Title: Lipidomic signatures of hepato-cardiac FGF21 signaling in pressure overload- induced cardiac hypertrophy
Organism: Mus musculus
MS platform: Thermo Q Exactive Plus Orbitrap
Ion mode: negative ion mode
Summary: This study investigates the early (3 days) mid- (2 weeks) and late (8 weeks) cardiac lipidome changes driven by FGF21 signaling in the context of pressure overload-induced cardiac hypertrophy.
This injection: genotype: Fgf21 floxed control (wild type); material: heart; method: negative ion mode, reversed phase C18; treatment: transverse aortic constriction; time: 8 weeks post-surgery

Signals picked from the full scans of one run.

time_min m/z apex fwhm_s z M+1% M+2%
5.53 975.491 2.6e5 7 1 51 21
5.53 843.552 2.0e5 8 1 55 -
5.53 974.492 1.5e5 10 - - -
5.53 342.856 1.3e5 20 - - -
5.53 399.027 6.9e4 15 - - -
5.53 369.000 6.9e4 66 - - -
5.54 940.539 2.0e5 8 - - -
5.54 836.524 1.0e5 7 1 64 -
5.54 166.086 9.1e4 51 - - -
5.54 341.858 7.3e4 28 - - -
5.54 455.014 6.4e4 6 - - -
5.54 537.018 6.0e4 15 - - -
5.56 161.893 3.6e5 27 - - -
5.56 866.535 1.3e5 7 1 40 -
5.56 885.551 9.9e4 8 1 52 -
5.56 845.599 8.0e4 40 - - -
5.56 321.018 6.6e4 16 - - -
5.56 293.180 5.9e4 28 - - -
5.57 712.493 3.7e5 6 1 40 -
5.57 164.894 3.5e5 5 - - -
5.57 796.515 2.5e5 7 1 49 -
5.57 888.577 6.2e4 5 - - -
5.58 230.988 8.7e4 11 - - -
5.58 720.499 8.1e4 6 - - -
5.58 176.997 6.2e4 37 - - -
5.59 808.515 8.1e4 12 - - -
5.61 311.164 1.2e5 29 - - -
5.61 832.551 1.1e5 11 1 60 -
5.61 245.004 6.1e4 22 - - -
5.62 161.912 6.6e4 12 - - -
5.62 808.551 6.2e4 8 - - -
5.62 284.997 6.2e4 18 - - -
5.63 199.850 3.9e5 5 - - -
5.63 248.826 2.4e5 11 - - -
5.63 258.901 1.9e5 11 - - -
5.63 198.864 1.6e5 12 - - -
5.63 338.858 1.4e5 10 - - -
5.63 207.878 1.0e5 11 - - -
5.63 746.615 9.8e4 8 - - -
5.63 176.858 6.4e4 12 - - -
5.63 209.849 6.2e4 10 - - -
5.64 244.823 4.1e5 12 - - -
5.64 245.824 2.4e5 10 - - -
5.64 911.438 1.4e5 7 - - -
5.64 335.857 1.2e5 12 - - -
5.64 910.440 9.8e4 4 - - -
5.64 356.999 7.7e4 16 - - -
5.64 215.845 6.8e4 11 - - -
5.64 302.865 6.0e4 7 - - -
5.66 877.581 2.9e5 9 - - -
5.66 961.454 6.1e4 5 - - -
5.67 242.823 2.4e5 12 - - -
5.67 186.113 1.9e5 59 - - -
5.67 200.850 9.4e4 10 - - -
5.67 210.848 8.8e4 6 - - -
5.67 301.866 5.9e4 11 - - -
5.69 183.916 1.3e5 12 - - -
5.69 926.593 1.2e5 8 1 80 -
5.69 332.856 1.1e5 11 - - -
5.69 212.849 9.8e4 12 - - -
5.69 332.998 7.5e4 4 - - -
5.69 226.909 7.2e4 24 - - -
5.69 787.540 6.7e4 5 - - -
5.69 784.551 5.9e4 8 1 69 -
5.70 336.856 3.1e5 12 - - -
5.70 861.588 1.9e5 11 - - -
5.70 219.113 1.0e5 75 - - -
5.70 227.907 8.8e4 11 - - -
5.70 205.877 6.4e4 11 - - -
5.70 201.879 6.0e4 10 - - -
5.71 244.897 3.3e5 11 - - -
5.71 822.530 3.0e5 7 1 46 -
5.71 334.856 2.1e5 12 - - -
5.71 333.857 2.1e5 12 - - -
5.71 330.858 2.1e5 10 - - -
5.71 216.853 1.3e5 10 - - -
5.71 178.858 1.2e5 5 - - -
5.71 298.157 1.1e5 28 - - -
5.71 235.145 8.4e4 30 - - -
5.71 217.878 8.4e4 10 - - -
5.71 204.878 7.4e4 11 - - -
5.71 235.000 7.2e4 97 - - -
5.71 247.824 7.2e4 9 - - -
5.71 202.856 7.1e4 11 - - -
5.71 305.023 7.0e4 21 - - -
5.73 240.825 3.9e5 12 - - -
5.73 199.850 3.8e5 6 - - -
5.73 201.858 3.0e5 12 - - -
5.73 245.895 2.7e5 13 - - -
5.73 198.903 1.4e5 10 - - -
5.73 243.906 1.4e5 12 - - -
5.73 212.910 1.3e5 13 - - -
5.73 304.866 1.0e5 11 - - -
5.73 240.911 6.7e4 11 - - -
5.73 182.856 6.7e4 13 - - -
5.73 210.848 6.7e4 5 - - -
5.73 349.817 6.1e4 10 - - -
5.73 182.918 6.0e4 12 - - -
5.74 937.454 8.5e4 6 - - -
5.74 150.888 6.2e4 14 - - -
5.75 820.551 3.5e5 7 1 50 -
5.75 847.535 2.0e5 7 1 37 -
5.75 359.846 9.4e4 15 - - -
5.78 866.593 1.9e5 7 1 48 -
5.80 733.503 1.7e5 17 - - -
5.80 543.047 8.0e4 12 - - -
5.81 999.491 3.2e5 20 - - -
5.81 291.007 1.2e5 19 - - -
5.81 192.988 9.0e4 35 - - -
5.81 197.002 8.1e4 47 - - -
5.84 687.535 2.2e5 6 - - -
5.84 729.472 2.0e5 4 - - -
5.84 797.535 1.2e5 13 - - -
5.84 709.647 1.2e5 9 - - -
5.84 206.972 9.8e4 20 - - -
5.84 463.023 9.0e4 8 - - -
5.86 687.546 3.7e5 8 - - -
5.86 176.886 2.6e5 10 - - -
5.86 694.482 2.6e5 7 - - -
5.86 746.613 2.5e5 9 - - -
5.86 180.972 2.4e5 8 - - -
5.86 726.646 1.4e5 13 - - -
5.86 177.888 1.4e5 13 - - -
5.86 175.888 1.3e5 14 - - -
5.86 289.012 1.2e5 14 - - -
5.86 469.030 9.4e4 27 - - -
5.88 221.878 4.1e5 11 - - -
5.88 218.877 3.6e5 7 - - -
5.88 203.940 3.3e5 31 - - -
5.88 200.939 3.3e5 10 - - -
5.88 248.973 2.8e5 5 - - -
5.88 178.887 2.3e5 11 - - -
5.88 154.973 2.0e5 15 - - -
5.88 172.889 1.6e5 10 - - -
5.88 212.997 1.5e5 10 - - -
5.88 259.001 1.5e5 18 - - -
5.88 247.000 1.5e5 9 - - -
5.88 180.889 1.3e5 8 - - -
5.88 333.018 1.1e5 22 - - -
5.88 265.011 9.6e4 15 - - -
5.88 497.025 8.0e4 29 - - -
5.90 791.522 2.8e5 7 - - -
5.90 174.076 2.4e5 7 - - -
5.90 158.889 2.4e5 7 - - -
5.90 918.548 2.0e5 12 - - -
5.90 258.007 1.6e5 11 - - -
5.90 166.890 8.9e4 7 - - -
5.92 854.428 3.6e5 4 - - -
5.92 164.888 3.3e5 7 - - -
5.92 712.493 3.2e5 7 - - -
5.92 801.528 2.0e5 5 - - -
5.92 790.522 2.0e5 6 - - -
5.92 170.986 1.5e5 36 - - -
5.92 243.077 1.4e5 14 - - -
5.92 327.233 1.4e5 9 - - -
5.92 842.533 1.1e5 11 - - -
5.92 194.988 9.9e4 11 - - -
5.92 547.058 9.2e4 10 - - -
5.92 226.994 8.4e4 20 - - -
5.92 363.009 7.2e4 21 - - -
5.92 187.097 6.9e4 36 - - -
5.94 919.443 3.8e5 6 1 56 -
5.94 150.888 3.8e5 5 - - -
5.94 942.395 3.0e5 4 - - -
5.94 180.858 2.5e5 6 - - -
5.94 162.887 2.4e5 7 - - -
5.94 762.601 2.3e5 19 1 58 -
5.94 800.524 2.0e5 7 - - -
5.94 998.492 2.0e5 20 - - -
5.94 577.032 1.4e5 11 - - -
5.94 311.164 1.3e5 11 - - -
5.94 196.878 1.3e5 9 - - -
5.94 156.980 1.3e5 28 - - -
5.94 152.996 1.1e5 10 - - -
5.94 309.174 8.1e4 6 - - -
5.94 178.858 7.5e4 5 - - -
5.94 331.002 7.1e4 9 - - -
5.95 473.283 3.2e5 14 1 50 -
5.95 798.529 2.6e5 6 - - -
5.95 732.498 2.4e5 6 - - -
5.95 1000.493 2.1e5 19 - - -
5.95 812.525 2.0e5 3 - - -
5.95 161.888 1.6e5 11 - - -
5.95 742.632 1.5e5 4 - - -
5.95 201.087 1.5e5 8 - - -
5.95 163.888 1.4e5 10 - - -
5.95 298.156 1.4e5 5 - - -
5.95 716.503 1.3e5 8 - - -
5.95 154.991 9.4e4 14 - - -
5.95 160.888 8.9e4 7 - - -
5.95 287.032 8.8e4 7 - - -
5.95 373.011 8.2e4 22 - - -
5.97 355.020 1.5e5 47 - - -
5.97 351.009 1.4e5 8 - - -
5.97 250.995 1.2e5 17 - - -
5.97 369.036 1.1e5 4 - - -
5.97 207.004 8.5e4 21 - - -
5.97 193.926 8.3e4 23 - - -
5.98 437.023 8.1e4 11 - - -
5.98 164.996 7.7e4 21 - - -
5.98 655.040 7.2e4 10 - - -
5.98 279.006 7.2e4 17 - - -
5.98 224.995 6.2e4 18 - - -
5.99 206.942 2.9e5 40 - - -
5.99 230.931 1.2e5 31 - - -
5.99 337.030 1.2e5 6 - - -
5.99 291.007 1.0e5 19 - - -
5.99 405.017 9.3e4 7 - - -
5.99 465.018 9.0e4 4 - - -
5.99 209.003 7.9e4 15 - - -
5.99 487.020 7.6e4 15 - - -
5.99 180.889 7.0e4 10 - - -
5.99 232.929 6.9e4 9 - - -
5.99 655.061 6.7e4 10 - - -
5.99 255.233 6.5e4 13 - - -
5.99 653.044 6.0e4 15 - - -
6.00 822.567 1.5e5 7 - - -
6.00 305.023 9.1e4 20 - - -
6.00 235.108 8.6e4 19 - - -
6.00 1001.494 7.8e4 8 - - -
6.00 222.999 6.7e4 15 - - -
6.00 268.986 6.6e4 13 - - -
6.00 223.019 6.2e4 8 - - -
6.01 198.941 4.0e5 8 - - -
6.01 693.038 6.0e4 8 - - -
6.03 625.050 7.4e4 17 - - -
6.03 710.651 7.0e4 18 - - -
6.03 308.998 6.6e4 15 - - -
6.03 347.015 6.1e4 16 - - -
6.03 461.043 6.1e4 8 - - -
6.04 186.113 1.6e5 17 - - -
6.04 234.929 9.4e4 10 - - -
6.04 479.034 8.5e4 10 - - -
6.04 731.623 8.0e4 16 - - -
6.04 340.860 7.3e4 8 - - -
6.04 615.046 7.1e4 10 - - -
6.04 257.005 6.7e4 11 - - -
6.04 786.566 6.2e4 8 - - -
6.05 1025.508 1.4e5 8 1 72 -
6.05 419.033 8.7e4 6 - - -
6.05 720.499 7.0e4 9 - - -
6.06 342.856 1.1e5 8 - - -
6.06 746.505 7.4e4 5 - - -
6.06 341.858 7.4e4 9 - - -
6.06 543.046 6.1e4 12 - - -
6.06 838.561 6.1e4 14 - - -
6.08 990.555 1.4e5 6 1 62 -
6.08 893.568 1.3e5 8 1 63 -
6.08 241.010 1.1e5 59 - - -
6.08 817.559 9.9e4 9 - - -
6.08 866.548 8.8e4 6 - - -
6.08 176.997 7.4e4 11 - - -
6.08 332.998 6.3e4 7 - - -
6.08 944.565 6.2e4 8 - - -
6.09 838.541 1.5e5 13 1 61 -
6.09 1024.508 9.3e4 7 - - -
6.09 760.559 7.0e4 5 - - -
6.09 217.009 6.6e4 10 - - -
6.11 859.588 3.7e5 22 - - -
6.11 843.593 3.3e5 24 1 56 25
6.11 750.510 9.4e4 10 - - -
6.11 836.580 7.7e4 12 - - -
6.11 455.014 6.8e4 16 - - -
6.11 369.000 6.7e4 20 - - -
6.12 746.607 1.3e5 9 - - -
6.12 197.002 7.6e4 20 - - -
6.12 178.856 7.4e4 9 - - -
6.13 164.894 3.5e5 10 - - -
6.13 823.625 7.7e4 14 - - -
6.14 860.591 2.2e5 22 1 38 -
6.14 839.620 1.3e5 15 - - -
6.14 219.113 1.2e5 16 - - -
6.14 814.540 1.0e5 7 1 60 -
6.14 248.826 9.5e4 8 - - -
6.15 246.824 2.7e5 9 - - -
6.15 201.858 2.2e5 7 - - -
6.15 243.824 2.2e5 7 - - -
6.15 242.906 2.0e5 9 - - -
6.15 244.823 1.9e5 9 - - -
6.15 240.825 1.9e5 8 - - -
6.15 221.129 1.4e5 17 - - -
6.15 336.856 1.3e5 9 - - -
6.15 207.878 1.1e5 9 - - -
6.15 179.856 9.2e4 8 - - -
6.15 333.857 9.0e4 10 - - -
6.15 161.912 7.9e4 8 - - -
6.15 205.877 7.3e4 7 - - -
6.15 338.858 7.0e4 7 - - -
6.15 659.515 6.6e4 6 - - -
6.15 224.998 6.3e4 7 - - -
6.15 569.024 6.0e4 16 - - -
6.17 182.855 1.5e5 11 - - -
6.19 937.455 3.1e5 8 1 57 25
6.19 176.858 1.4e5 4 - - -
6.19 150.888 1.1e5 10 - - -
6.19 856.512 1.1e5 7 1 47 -
6.19 211.849 9.4e4 9 - - -
6.19 279.172 8.4e4 17 - - -
6.19 1012.411 8.1e4 5 - - -
6.19 230.988 6.9e4 6 - - -
6.20 934.456 3.4e5 6 1 64 64
6.20 178.858 3.2e5 8 - - -
6.20 177.859 2.9e5 10 - - -
6.20 182.860 2.0e5 10 - - -
6.20 258.901 1.2e5 8 - - -
6.20 214.851 1.2e5 7 - - -
6.20 199.850 1.1e5 8 - - -
6.20 311.164 9.7e4 10 - - -
6.20 334.855 9.4e4 8 - - -
6.20 330.857 9.1e4 8 - - -
6.20 1010.412 7.3e4 6 1 68 -
6.20 166.086 6.6e4 17 - - -
6.20 212.845 6.3e4 9 - - -
6.20 279.164 6.3e4 16 - - -
6.21 174.860 3.0e5 9 - - -
6.21 212.849 2.5e5 9 - - -
6.21 179.859 1.8e5 11 - - -
6.21 210.848 1.7e5 7 - - -
6.21 992.461 1.7e5 5 1 51 -
6.21 209.849 1.7e5 8 - - -
6.21 206.850 1.4e5 9 - - -
6.21 340.204 1.3e5 24 - - -
6.21 811.569 1.1e5 7 - - -
6.21 214.846 1.1e5 6 - - -
6.21 245.824 1.0e5 11 - - -
6.21 233.154 8.3e4 21 - - -
6.21 859.444 6.8e4 4 - - -
6.21 583.040 6.7e4 17 - - -
6.21 673.052 6.4e4 8 - - -
6.21 467.034 6.1e4 15 - - -
6.22 242.823 1.3e5 8 - - -
6.22 709.647 1.3e5 14 - - -
6.22 180.855 1.3e5 8 - - -
6.22 186.998 1.1e5 94 - - -
6.22 198.864 1.1e5 7 - - -
6.22 208.848 8.1e4 8 - - -
6.22 399.010 8.0e4 12 - - -
6.22 262.995 7.7e4 17 - - -
6.22 159.055 7.5e4 19 - - -
6.22 201.879 7.3e4 7 - - -
6.22 689.046 6.3e4 3 - - -
6.22 220.987 6.0e4 6 - - -
6.22 603.030 6.0e4 6 - - -
6.24 172.097 3.7e5 19 - - -
6.24 192.988 8.7e4 19 - - -
6.24 832.423 7.6e4 6 - - -
6.24 319.002 7.6e4 15 - - -
6.24 230.988 7.3e4 5 - - -
6.24 483.046 6.9e4 21 - - -
6.24 481.013 6.9e4 15 - - -
6.24 559.041 6.5e4 21 - - -
6.24 267.006 6.3e4 18 - - -
6.24 557.026 6.2e4 7 - - -
6.25 810.567 2.5e5 8 - - -
6.25 759.519 2.3e5 11 1 53 -
6.25 176.858 1.8e5 15 - - -
6.25 210.848 1.5e5 6 - - -
6.25 156.065 7.9e4 18 - - -
6.25 643.041 7.8e4 17 - - -
6.25 236.995 7.7e4 17 - - -
6.25 334.998 7.6e4 8 - - -
6.25 363.029 6.8e4 8 - - -
6.25 219.004 6.6e4 19 - - -
6.25 595.022 6.4e4 10 - - -
6.25 525.019 6.4e4 16 - - -
6.25 473.026 6.3e4 8 - - -
6.25 231.005 6.0e4 13 - - -
6.26 509.044 7.8e4 7 - - -
6.26 675.047 7.4e4 6 - - -
6.26 579.028 7.4e4 17 - - -
6.26 184.858 7.4e4 9 - - -
6.26 212.103 6.1e4 5 - - -
6.27 790.702 4.3e5 10 1 72 -
6.27 860.546 8.0e4 6 - - -
6.27 431.016 7.6e4 20 - - -
6.28 235.003 6.8e4 6 - - -
6.30 789.696 3.1e5 9 - - -
6.30 780.518 3.0e5 8 - - -
6.32 265.148 1.8e5 94 - - -
6.32 231.931 1.1e5 4 - - -
6.34 895.545 1.9e5 11 - - -
6.34 255.233 1.7e5 8 - - -
6.35 806.535 2.7e5 9 - - -
6.35 843.551 2.3e5 10 - - -
6.35 327.233 1.5e5 9 - - -
6.36 878.429 4.3e5 10 - - -
6.36 860.440 3.3e5 9 1 71 -
6.36 830.497 2.2e5 7 - - -
6.36 910.439 2.2e5 12 - - -
6.36 975.490 1.9e5 11 - - -
6.36 816.533 1.9e5 8 - - -
6.36 796.529 1.4e5 10 - - -
6.36 477.038 9.2e4 21 - - -
6.37 911.438 3.8e5 14 1 51 -
6.37 761.817 1.4e5 7 - - -
6.39 190.887 2.7e5 5 - - -
6.40 879.432 2.4e5 10 - - -
6.40 336.856 1.2e5 3 - - -
6.40 242.905 1.1e5 9 - - -
6.40 224.879 8.5e4 5 - - -
